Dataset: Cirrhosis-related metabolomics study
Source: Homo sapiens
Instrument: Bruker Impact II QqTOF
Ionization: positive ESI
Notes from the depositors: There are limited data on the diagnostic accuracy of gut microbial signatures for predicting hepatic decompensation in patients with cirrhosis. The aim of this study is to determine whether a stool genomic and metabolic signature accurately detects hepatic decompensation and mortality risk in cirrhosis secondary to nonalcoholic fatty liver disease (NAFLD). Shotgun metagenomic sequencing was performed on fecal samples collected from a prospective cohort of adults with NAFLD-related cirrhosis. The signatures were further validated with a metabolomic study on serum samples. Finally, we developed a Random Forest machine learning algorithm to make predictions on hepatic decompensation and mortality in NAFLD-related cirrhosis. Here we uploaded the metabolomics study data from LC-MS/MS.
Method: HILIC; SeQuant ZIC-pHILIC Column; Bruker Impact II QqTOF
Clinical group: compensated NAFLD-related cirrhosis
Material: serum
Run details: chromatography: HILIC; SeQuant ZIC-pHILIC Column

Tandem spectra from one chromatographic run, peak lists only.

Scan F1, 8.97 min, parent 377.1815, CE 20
• 214.0954 — 0.05
• 213.1025 — 0.07
• 212.1000 — 1.00

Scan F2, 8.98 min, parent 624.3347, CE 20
• 166.0909 — 1.00
• 120.0841 — 0.10

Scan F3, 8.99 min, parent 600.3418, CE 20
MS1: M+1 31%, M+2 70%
• 423.1985 — 0.08
• 271.0816 — 0.08
• 167.0941 — 0.11
• 166.0908 — 1.00
• 120.0843 — 0.22
• 116.0744 — 0.17

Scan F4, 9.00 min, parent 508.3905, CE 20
• 508.3862 — 1.00
• 184.0774 — 0.39
• 116.0748 — 0.32
• 104.1112 — 0.82

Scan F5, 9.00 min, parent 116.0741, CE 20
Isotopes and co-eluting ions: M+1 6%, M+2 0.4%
• 116.0743 — 0.11
• 71.0714 — 0.05
• 70.0679 — 1.00

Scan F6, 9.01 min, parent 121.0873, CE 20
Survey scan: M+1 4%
• 121.0887 — 0.10
• 105.0485 — 0.30
• 104.0613 — 0.07
• 103.0579 — 1.00
• 95.0527 — 0.16
• 93.0729 — 0.13
• 91.0575 — 0.33
• 77.0417 — 0.24

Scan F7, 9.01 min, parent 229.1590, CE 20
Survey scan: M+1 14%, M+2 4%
• 117.0779 — 0.04
• 116.0743 — 1.00
• 70.0679 — 0.30

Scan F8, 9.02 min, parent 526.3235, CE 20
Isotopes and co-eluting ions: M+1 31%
• 524.3787 — 1.00
• 506.3660 — 0.04
• 184.0780 — 0.47
• 116.0748 — 0.48
• 104.1106 — 0.48

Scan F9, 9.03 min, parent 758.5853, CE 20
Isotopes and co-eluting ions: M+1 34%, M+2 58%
• 758.5768 — 0.80
• 184.0785 — 1.00

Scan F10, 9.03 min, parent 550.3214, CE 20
• 117.0776 — 0.04
• 116.0744 — 1.00

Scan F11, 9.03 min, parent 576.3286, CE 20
• 166.0912 — 0.30
• 120.0848 — 0.07
• 117.0780 — 0.05
• 116.0746 — 1.00

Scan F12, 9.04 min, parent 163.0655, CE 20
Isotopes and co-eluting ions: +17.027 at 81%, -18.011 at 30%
• 120.0846 — 1.00
• 103.0577 — 0.28

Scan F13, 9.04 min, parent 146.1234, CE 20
• 144.1058 — 0.43
• 103.0578 — 1.00
• 100.1155 — 0.50
• 79.0578 — 0.55

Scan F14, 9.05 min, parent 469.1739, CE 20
• 116.0746 — 1.00

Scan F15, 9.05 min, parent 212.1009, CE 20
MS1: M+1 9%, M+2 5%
• 212.1002 — 1.00
• 168.0737 — 0.09
• 166.0569 — 0.02
• 123.0155 — 0.22
• 90.0948 — 0.26
• 88.0793 — 0.06
• 86.0999 — 0.03
• 72.0838 — 0.19

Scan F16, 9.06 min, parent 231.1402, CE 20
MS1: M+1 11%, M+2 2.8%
• 117.0779 — 0.05
• 116.0744 — 1.00
• 70.0679 — 0.27

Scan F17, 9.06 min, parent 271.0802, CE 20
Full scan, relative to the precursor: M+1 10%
• 271.0803 — 0.07
• 208.0480 — 0.19
• 182.0314 — 0.40
• 166.0363 — 0.10
• 141.0236 — 0.11
• 140.0206 — 1.00
• 116.0744 — 0.66
• 70.0682 — 0.14

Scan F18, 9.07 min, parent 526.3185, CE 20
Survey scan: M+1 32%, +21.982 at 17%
• 524.3803 — 1.00
• 506.3705 — 0.05
• 184.0780 — 0.45
• 117.0784 — 0.05
• 116.0745 — 0.49
• 104.1108 — 0.40

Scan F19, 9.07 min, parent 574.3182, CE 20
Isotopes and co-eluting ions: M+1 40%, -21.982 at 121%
• 166.0905 — 0.18
• 117.0776 — 0.10
• 116.0742 — 1.00

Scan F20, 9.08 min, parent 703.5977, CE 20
• 701.5679 — 0.10
• 185.0810 — 0.05
• 184.0780 — 1.00

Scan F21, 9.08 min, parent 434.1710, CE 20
• 434.1649 — 1.00
• 271.0778 — 0.11
• 186.0726 — 0.10
• 170.0593 — 0.11
• 168.0618 — 0.43
• 116.0740 — 0.15

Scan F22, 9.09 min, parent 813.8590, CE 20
• 811.6174 — 0.63
• 810.6163 — 0.31
• 184.0771 — 0.98
• 116.0743 — 1.00

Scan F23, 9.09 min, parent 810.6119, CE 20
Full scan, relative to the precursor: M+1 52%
• 810.6094 — 0.83
• 808.5964 — 0.31
• 184.0776 — 1.00
• 116.0744 — 0.38

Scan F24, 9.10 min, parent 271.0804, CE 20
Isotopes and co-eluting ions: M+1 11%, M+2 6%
• 271.0813 — 0.05
• 227.0536 — 0.04
• 225.0736 — 0.05
• 208.0477 — 0.17
• 182.0324 — 0.37
• 181.0476 — 0.05
• 166.0359 — 0.11
• 141.0236 — 0.06
• 140.0209 — 1.00
• 116.0744 — 0.24

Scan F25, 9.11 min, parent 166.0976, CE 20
• 121.0880 — 0.08
• 120.0846 — 1.00
• 103.0576 — 0.26

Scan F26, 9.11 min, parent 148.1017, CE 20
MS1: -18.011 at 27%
• 103.0578 — 0.52
• 79.0572 — 0.19
• 74.0267 — 1.00

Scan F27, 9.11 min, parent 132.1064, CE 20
• 103.0575 — 0.71
• 86.0995 — 1.00

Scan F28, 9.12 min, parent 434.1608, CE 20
• 434.1645 — 1.00
• 271.0796 — 0.16
• 186.0734 — 0.14
• 170.0585 — 0.09
• 168.0620 — 0.39
• 116.0744 — 0.19

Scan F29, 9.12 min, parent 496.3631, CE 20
• 478.3387 — 0.10
• 185.0815 — 0.05
• 184.0784 — 1.00
• 105.1140 — 0.07
• 104.1106 — 0.94
• 86.0998 — 0.06

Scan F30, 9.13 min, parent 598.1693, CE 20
• 423.2028 — 0.24
• 272.0815 — 0.12
• 271.0801 — 1.00
• 166.0914 — 0.32
• 116.0740 — 0.42
